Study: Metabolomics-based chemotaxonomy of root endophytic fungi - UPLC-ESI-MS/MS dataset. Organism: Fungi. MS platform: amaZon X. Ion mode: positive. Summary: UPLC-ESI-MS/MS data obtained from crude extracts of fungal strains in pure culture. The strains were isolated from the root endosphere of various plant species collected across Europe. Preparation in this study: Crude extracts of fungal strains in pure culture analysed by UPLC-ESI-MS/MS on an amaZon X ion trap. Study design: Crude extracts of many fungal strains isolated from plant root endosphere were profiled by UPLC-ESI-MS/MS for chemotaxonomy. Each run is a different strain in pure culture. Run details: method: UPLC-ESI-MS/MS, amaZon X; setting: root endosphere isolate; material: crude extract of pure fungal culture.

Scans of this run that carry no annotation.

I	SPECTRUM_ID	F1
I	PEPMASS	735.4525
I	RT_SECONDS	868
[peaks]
- 384.9872 13.7
- 386.1311 14.2
- 501.1761 75.8
- 502.2020 45.0
- 503.1008 10.0
- 519.1379 52.2
- 520.1857 50.3
- 521.0609 7.7
- 652.9603 12.4
- 653.3373 49.3
- 654.3129 100.0
- 655.0312 27.0
- 655.3319 20.3
- 733.5676 16.0
$$$$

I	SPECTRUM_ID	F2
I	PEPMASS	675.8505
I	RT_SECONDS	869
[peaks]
- 284.8656 19.0
- 349.9285 17.4
- 388.9640 100.0
- 418.9934 47.6
- 541.1992 89.9
- 542.2538 60.8
- 555.2859 29.2
- 593.1759 23.4
- 595.1975 17.0
- 612.4285 16.5
- 645.4604 15.7
- 646.2828 23.5
- 656.5065 15.3
- 657.3010 26.4
$$$$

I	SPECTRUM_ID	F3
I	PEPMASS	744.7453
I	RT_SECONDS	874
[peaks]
- 551.2427 1.2
- 607.3194 14.8
- 608.0156 1.2
- 608.3279 3.8
- 609.2316 1.0
- 663.3770 100.0
- 664.3571 50.7
- 665.0482 3.0
- 665.3823 9.9
$$$$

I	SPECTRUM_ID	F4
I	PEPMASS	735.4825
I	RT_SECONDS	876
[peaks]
- 386.0706 11.2
- 435.0820 7.6
- 454.0239 10.5
- 490.7445 8.9
- 519.2760 7.1
- 520.0858 11.2
- 607.2134 9.6
- 653.2030 14.8
- 653.3746 6.5
- 653.5429 7.6
- 654.2899 100.0
- 655.3834 12.8
- 715.6367 7.2
- 733.5124 75.7
$$$$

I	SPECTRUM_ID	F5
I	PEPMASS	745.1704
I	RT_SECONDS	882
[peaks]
- 314.0533 1.7
- 551.1753 2.4
- 582.4281 1.8
- 607.2665 11.4
- 608.2612 3.9
- 609.3777 1.2
- 655.2723 1.3
- 662.5829 2.2
- 662.9110 4.6
- 663.4073 100.0
- 664.4194 58.3
- 665.2742 8.7
- 665.4264 2.7
- 675.3970 1.0
$$$$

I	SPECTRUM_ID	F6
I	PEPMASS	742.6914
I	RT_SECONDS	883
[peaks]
- 607.3280 12.2
- 608.2910 8.8
- 663.3737 100.0
- 663.9308 1.5
- 664.3423 29.8
$$$$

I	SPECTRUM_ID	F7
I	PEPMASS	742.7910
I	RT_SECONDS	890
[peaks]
- 607.2722 13.4
- 608.2993 7.8
- 663.3878 100.0
- 664.3855 35.1
- 665.2968 1.2
$$$$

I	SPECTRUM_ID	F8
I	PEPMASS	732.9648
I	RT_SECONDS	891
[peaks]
- 236.0218 10.5
- 452.1154 2.9
- 454.1973 44.4
- 455.1542 3.5
- 472.1882 12.5
- 480.1995 30.7
- 498.2452 7.5
- 533.2589 2.9
- 635.2092 4.1
- 652.7742 4.8
- 653.3721 100.0
- 654.0671 12.4
- 654.3309 19.3
- 655.4010 6.5
$$$$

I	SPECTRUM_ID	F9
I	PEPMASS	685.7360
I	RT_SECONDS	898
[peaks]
- 220.9243 11.4
- 298.9556 27.0
- 383.1472 20.7
- 420.9788 14.4
- 429.0725 27.6
- 503.3967 19.7
- 629.4610 14.6
- 640.3705 13.4
- 655.4858 48.4
- 666.4368 32.8
- 667.4503 100.0
- 668.5970 12.4
- 669.2640 19.2
- 670.1782 22.9
$$$$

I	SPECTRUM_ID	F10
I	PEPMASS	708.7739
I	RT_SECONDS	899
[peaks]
- 236.0553 3.3
- 446.1915 4.3
- 510.3664 14.1
- 511.3635 9.0
- 528.3340 8.3
- 546.3431 6.9
- 607.3683 27.4
- 608.2737 10.9
- 641.5000 4.8
- 663.3846 100.0
- 664.4100 36.0
- 665.3331 6.2
- 690.4271 3.7
- 691.4261 10.0
$$$$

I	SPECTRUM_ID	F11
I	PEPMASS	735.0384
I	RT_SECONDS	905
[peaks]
- 236.0311 17.5
- 237.0810 2.3
- 456.2159 100.0
- 457.2195 29.5
- 458.1988 4.1
- 474.2682 51.6
- 475.2262 13.0
- 476.1991 1.3
- 478.1786 54.0
- 479.2069 17.0
- 480.1840 2.3
- 496.2035 16.9
- 497.1937 5.2
- 653.3351 3.5
$$$$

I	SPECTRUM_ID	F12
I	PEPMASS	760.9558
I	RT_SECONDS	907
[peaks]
- 236.0644 16.2
- 478.2756 41.0
- 479.2982 14.8
- 480.2612 100.0
- 481.2477 30.4
- 482.2776 53.6
- 483.2655 14.8
- 496.2411 15.8
- 498.2410 43.6
- 499.2538 12.0
- 500.2723 26.8
- 669.4780 14.8
- 670.5026 20.8
- 671.4546 18.8
$$$$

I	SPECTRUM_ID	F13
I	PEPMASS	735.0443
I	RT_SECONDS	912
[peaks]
- 236.0079 24.7
- 237.0114 2.2
- 323.0217 1.5
- 456.2062 100.0
- 457.2060 21.6
- 458.2344 1.7
- 474.2075 48.7
- 475.2127 10.4
- 476.3118 2.2
- 478.1524 49.2
- 479.1589 11.4
- 480.2177 3.3
- 496.1789 21.9
- 497.1437 5.2
$$$$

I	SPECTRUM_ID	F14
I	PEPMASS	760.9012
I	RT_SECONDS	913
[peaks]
- 236.0118 17.5
- 478.1697 44.8
- 479.1609 11.1
- 480.1916 100.0
- 481.2757 34.8
- 482.2043 52.4
- 483.2148 20.5
- 496.2166 21.1
- 497.1052 3.9
- 498.2218 45.5
- 499.2451 11.2
- 500.2280 30.2
- 501.2670 9.0
- 741.4208 6.4
$$$$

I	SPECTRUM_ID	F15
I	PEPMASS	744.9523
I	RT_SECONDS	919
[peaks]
- 430.9854 2.8
- 484.1469 2.9
- 487.1985 3.0
- 607.2555 7.2
- 608.2064 6.0
- 657.4549 20.0
- 658.3724 9.8
- 661.3190 4.2
- 663.3477 100.0
- 664.3469 60.3
- 665.4278 16.5
- 724.4455 5.0
- 741.7020 3.1
- 743.3482 2.7
$$$$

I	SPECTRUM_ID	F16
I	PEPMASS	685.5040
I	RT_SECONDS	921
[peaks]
- 271.0321 30.6
- 311.0530 28.4
- 479.0125 34.4
- 501.3753 27.9
- 502.2408 40.4
- 589.3414 27.4
- 597.3342 30.9
- 602.1790 38.7
- 603.0648 27.5
- 607.4290 34.0
- 617.3801 100.0
- 618.0533 29.1
- 618.4410 33.3
- 683.5521 76.1
$$$$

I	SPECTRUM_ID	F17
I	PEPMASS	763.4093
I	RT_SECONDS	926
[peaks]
- 413.1498 29.2
- 414.1451 7.5
- 480.1806 7.0
- 498.2228 5.2
- 529.2700 81.8
- 530.2791 36.9
- 547.2335 68.1
- 548.2697 30.1
- 549.2523 6.5
- 680.7853 8.9
- 681.3918 100.0
- 682.3618 37.5
- 683.3676 11.2
- 757.5319 5.7
$$$$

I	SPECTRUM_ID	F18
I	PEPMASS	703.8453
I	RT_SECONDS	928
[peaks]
- 284.8412 24.0
- 388.9735 69.3
- 391.0265 24.7
- 392.1156 37.9
- 418.9688 100.0
- 419.9677 25.8
- 447.0242 25.9
- 503.1549 27.7
- 569.2091 90.8
- 625.1541 26.1
- 673.2977 39.9
- 684.5944 38.8
- 685.4350 43.6
- 686.4171 29.0
$$$$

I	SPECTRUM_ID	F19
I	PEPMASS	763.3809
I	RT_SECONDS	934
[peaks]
- 481.1299 34.4
- 481.3034 36.2
- 496.1469 39.6
- 530.1560 63.2
- 531.1792 65.1
- 547.1589 41.1
- 548.2004 100.0
- 647.5932 34.3
- 680.6393 49.5
- 682.0768 80.7
- 682.4368 81.4
- 683.3773 71.1
- 719.4109 37.0
- 761.4877 70.8
$$$$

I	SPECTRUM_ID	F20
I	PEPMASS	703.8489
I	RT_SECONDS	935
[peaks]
- 276.9598 50.7
- 418.8882 59.5
- 421.0781 30.0
- 462.1154 25.2
- 503.0938 39.7
- 569.2950 38.0
- 590.1782 24.8
- 620.4005 25.8
- 621.2800 37.5
- 622.2676 28.0
- 623.4902 31.6
- 625.2328 37.7
- 635.4481 100.0
- 636.3930 68.1
$$$$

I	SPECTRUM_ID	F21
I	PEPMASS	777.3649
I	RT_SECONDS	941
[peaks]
- 362.7760 26.6
- 475.1266 66.7
- 476.1204 34.7
- 595.3428 56.9
- 631.2756 32.7
- 636.2099 26.3
- 670.2719 33.9
- 695.2706 27.9
- 703.2717 27.8
- 719.3608 37.7
- 746.5845 29.2
- 747.2722 34.4
- 775.3347 26.2
- 775.6067 100.0
$$$$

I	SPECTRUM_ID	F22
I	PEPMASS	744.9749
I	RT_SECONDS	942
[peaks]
- 489.2095 7.4
- 585.3155 5.5
- 603.4601 11.2
- 604.5936 6.7
- 607.3211 20.2
- 608.1626 6.0
- 609.2853 5.8
- 663.3746 100.0
- 664.3389 81.8
- 665.3773 13.9
- 684.3960 5.5
- 742.6225 5.8
- 743.2552 12.8
- 743.4672 16.4
$$$$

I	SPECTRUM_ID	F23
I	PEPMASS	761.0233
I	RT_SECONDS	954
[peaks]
- 236.0237 12.3
- 480.2255 69.1
- 482.2284 72.5
- 498.2889 27.7
- 500.2630 29.0
- 561.1732 5.1
- 671.4678 61.0
- 672.4730 60.7
- 673.4689 15.1
- 680.5085 3.4
- 681.3918 100.0
- 682.3979 50.8
- 699.5340 3.3
- 757.5125 2.8
$$$$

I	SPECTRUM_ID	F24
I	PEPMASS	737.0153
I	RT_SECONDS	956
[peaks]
- 236.0332 21.3
- 237.0532 2.2
- 412.2373 1.8
- 456.2483 100.0
- 457.2104 29.1
- 458.1853 5.2
- 474.2299 57.8
- 475.2312 17.0
- 476.2556 2.2
- 480.2022 50.5
- 481.2244 14.5
- 482.2403 3.4
- 498.2323 20.7
- 499.2366 3.8
$$$$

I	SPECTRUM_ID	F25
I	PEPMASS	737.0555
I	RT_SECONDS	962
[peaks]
- 236.0352 19.3
- 236.9929 2.1
- 412.2892 1.9
- 456.2051 100.0
- 457.2041 27.1
- 458.1801 3.9
- 474.2218 53.9
- 475.2527 13.7
- 480.2166 57.5
- 481.1504 11.8
- 481.2843 2.5
- 482.3071 3.2
- 498.2547 16.1
- 499.2964 5.9
$$$$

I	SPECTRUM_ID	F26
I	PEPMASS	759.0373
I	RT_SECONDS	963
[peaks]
- 393.1553 3.5
- 394.2190 1.2
- 417.1118 2.2
- 420.1169 1.7
- 443.0894 1.4
- 655.4751 3.1
- 656.5441 1.8
- 671.5244 100.0
- 672.4882 49.0
- 673.4960 12.5
- 681.4134 5.7
- 684.4621 5.8
- 699.4786 7.8
- 700.4897 2.4
$$$$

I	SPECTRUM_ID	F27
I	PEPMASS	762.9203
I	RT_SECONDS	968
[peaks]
- 236.0521 17.2
- 393.0910 4.0
- 395.1003 3.1
- 480.2337 58.1
- 481.2185 22.6
- 482.2387 100.0
- 483.2161 24.5
- 484.2467 6.2
- 498.2308 23.8
- 499.2586 10.0
- 500.2566 39.2
- 501.1618 8.0
- 674.4066 5.5
- 682.4760 2.6
$$$$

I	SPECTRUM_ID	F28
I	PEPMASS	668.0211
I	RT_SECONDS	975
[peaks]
- 586.3389 100.0
- 587.3293 68.4
- 587.9904 1.5
- 588.3024 13.2
- 663.3771 2.2
- 664.5032 1.1
$$$$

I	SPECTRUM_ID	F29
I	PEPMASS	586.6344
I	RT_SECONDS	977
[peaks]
- 177.9594 2.1
- 341.0531 1.6
- 345.0531 2.4
- 371.9282 1.1
- 376.2716 1.4
- 418.0844 1.1
- 474.1250 64.5
- 475.1171 29.7
- 476.1148 5.0
- 530.2651 100.0
- 531.2739 35.8
- 532.2925 2.0
- 567.5217 1.5
$$$$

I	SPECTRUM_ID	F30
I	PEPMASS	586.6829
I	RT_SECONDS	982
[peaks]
- 318.0201 2.4
- 333.1172 9.2
- 335.0841 4.7
- 471.9909 12.8
- 474.1913 46.2
- 474.4736 6.1
- 475.1591 50.7
- 503.0847 7.6
- 504.2092 8.8
- 507.3041 2.2
- 530.2504 100.0
- 531.2626 9.2
- 532.3754 8.4
- 567.3026 3.5
$$$$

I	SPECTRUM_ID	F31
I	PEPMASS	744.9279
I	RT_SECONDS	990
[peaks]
- 335.0692 8.4
- 433.1216 14.3
- 463.0606 13.3
- 604.3844 7.4
- 605.7422 6.3
- 608.2838 10.8
- 659.5397 8.1
- 663.4212 32.3
- 664.0720 9.1
- 664.4420 100.0
- 665.3597 11.8
- 665.5359 7.1
- 727.4700 7.8
- 728.5613 9.6
$$$$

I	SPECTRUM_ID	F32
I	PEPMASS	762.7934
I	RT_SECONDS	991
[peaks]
- 236.0297 21.5
- 478.1499 48.5
- 479.0792 8.3
- 480.2722 26.2
- 481.1136 9.8
- 482.2556 25.7
- 484.2489 100.0
- 485.2558 35.2
- 496.1777 19.2
- 498.1440 6.3
- 499.1688 7.8
- 502.2501 60.4
- 503.3090 8.8
- 743.5041 6.3
$$$$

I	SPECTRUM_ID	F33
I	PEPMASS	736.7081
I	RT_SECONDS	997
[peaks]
- 236.1392 5.5
- 456.1652 100.0
- 457.1996 33.9
- 474.1923 64.1
- 475.2312 12.1
- 480.2146 51.9
- 481.1769 19.7
- 482.2576 4.4
- 498.2028 17.5
- 499.2440 12.0
- 574.3260 3.3
- 615.3546 52.0
- 616.3464 21.8
- 617.3750 6.3
$$$$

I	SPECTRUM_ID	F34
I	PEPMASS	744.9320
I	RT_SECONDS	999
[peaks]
- 447.1130 3.9
- 489.2939 4.5
- 547.1398 4.7
- 573.2471 3.9
- 607.3128 18.5
- 608.3328 5.3
- 661.3192 3.8
- 662.6192 5.4
- 663.3541 100.0
- 664.3773 62.1
- 665.3069 15.2
- 725.3599 4.2
- 727.2498 4.4
- 728.5014 7.8
$$$$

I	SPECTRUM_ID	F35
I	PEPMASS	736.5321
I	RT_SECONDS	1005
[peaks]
- 236.0088 23.7
- 456.1865 100.0
- 457.1932 40.9
- 458.2172 7.9
- 474.2125 72.1
- 475.2004 15.4
- 480.1447 52.1
- 481.2454 14.0
- 498.2270 15.9
- 615.3453 76.4
- 616.4324 24.8
- 617.4004 7.4
- 653.2271 8.7
- 690.2480 7.3
$$$$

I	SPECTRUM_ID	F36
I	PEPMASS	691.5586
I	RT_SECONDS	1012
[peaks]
- 284.1450 12.5
- 311.1119 9.7
- 315.0217 8.4
- 425.0219 8.1
- 571.3080 100.0
- 572.1967 27.9
- 573.3037 15.6
- 608.2740 10.3
- 609.3029 13.4
- 609.4534 8.8
- 610.3391 8.9
- 644.5615 11.0
- 673.3403 12.2
- 689.4462 9.4
$$$$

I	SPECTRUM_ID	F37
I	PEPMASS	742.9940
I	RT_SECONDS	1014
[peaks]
- 332.9414 22.9
- 431.0522 32.4
- 433.0652 51.5
- 601.3790 28.6
- 603.3854 23.2
- 603.5711 26.9
- 607.2712 17.9
- 660.3148 16.4
- 661.3741 24.1
- 663.4132 100.0
- 664.3589 62.6
- 699.4409 21.7
- 725.3414 34.0
- 727.4885 22.4
$$$$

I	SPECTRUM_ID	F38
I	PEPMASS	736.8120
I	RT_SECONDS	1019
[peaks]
- 235.9523 16.6
- 456.2049 100.0
- 457.1613 30.9
- 458.1936 9.7
- 474.1774 42.0
- 475.2511 10.2
- 480.1860 53.4
- 481.2949 20.6
- 498.2388 28.7
- 558.2733 9.2
- 615.3900 44.6
- 616.5024 11.6
- 617.3280 8.4
- 691.4248 11.9
$$$$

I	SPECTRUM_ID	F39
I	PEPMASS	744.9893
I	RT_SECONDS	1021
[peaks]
- 489.1695 29.4
- 573.3557 18.6
- 603.5469 100.0
- 656.6497 19.0
- 660.9950 24.2
- 661.2946 51.6
- 663.2643 21.6
- 664.3840 35.0
- 700.4658 20.9
- 725.4748 25.9
- 726.3692 23.9
- 727.0544 18.8
- 727.6286 28.7
- 728.3751 40.3
$$$$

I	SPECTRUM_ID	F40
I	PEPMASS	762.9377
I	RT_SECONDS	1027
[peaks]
- 235.9924 37.1
- 478.1854 47.8
- 479.0534 35.2
- 480.1085 28.0
- 481.1451 52.0
- 483.2513 47.2
- 484.2126 100.0
- 484.3742 40.6
- 485.1819 35.5
- 496.2499 25.4
- 500.2436 31.8
- 503.2996 45.2
- 717.5407 25.2
- 743.1483 35.8
$$$$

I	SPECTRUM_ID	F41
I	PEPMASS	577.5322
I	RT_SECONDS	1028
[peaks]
- 168.8641 6.5
- 245.1155 16.7
- 259.2394 5.8
- 294.0525 8.2
- 351.1153 9.8
- 366.1883 7.0
- 396.1467 29.2
- 418.0221 19.7
- 454.9598 10.2
- 501.4890 6.9
- 537.1479 9.4
- 546.5239 6.2
- 558.3500 100.0
- 561.3428 9.9
$$$$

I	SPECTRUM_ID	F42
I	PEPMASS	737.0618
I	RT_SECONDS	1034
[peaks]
- 236.0025 36.6
- 276.2290 16.5
- 456.1949 100.0
- 457.2116 31.7
- 474.2624 31.5
- 475.2760 15.6
- 480.1779 47.4
- 481.2119 13.5
- 498.2111 15.8
- 558.4620 14.1
- 560.5775 9.6
- 576.4037 16.6
- 690.4099 13.9
- 691.3647 21.4
$$$$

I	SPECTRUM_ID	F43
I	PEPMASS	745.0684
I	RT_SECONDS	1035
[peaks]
- 317.0906 23.7
- 396.3039 22.7
- 407.0223 21.7
- 443.9355 27.6
- 449.2718 23.3
- 545.0735 46.7
- 602.5278 25.2
- 603.3889 100.0
- 604.3811 18.7
- 605.4612 62.8
- 636.0222 29.4
- 725.3925 18.4
- 727.2412 22.5
- 743.2607 37.6
$$$$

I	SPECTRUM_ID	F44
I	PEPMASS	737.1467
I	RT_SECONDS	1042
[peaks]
- 456.1650 100.0
- 457.0370 43.3
- 458.0224 15.2
- 474.2996 72.8
- 475.2379 40.2
- 480.1122 51.7
- 480.3059 17.7
- 481.1847 22.6
- 498.2704 17.5
- 558.1633 20.8
- 558.5326 37.1
- 560.4932 15.9
- 576.4223 19.8
- 690.3994 21.6
$$$$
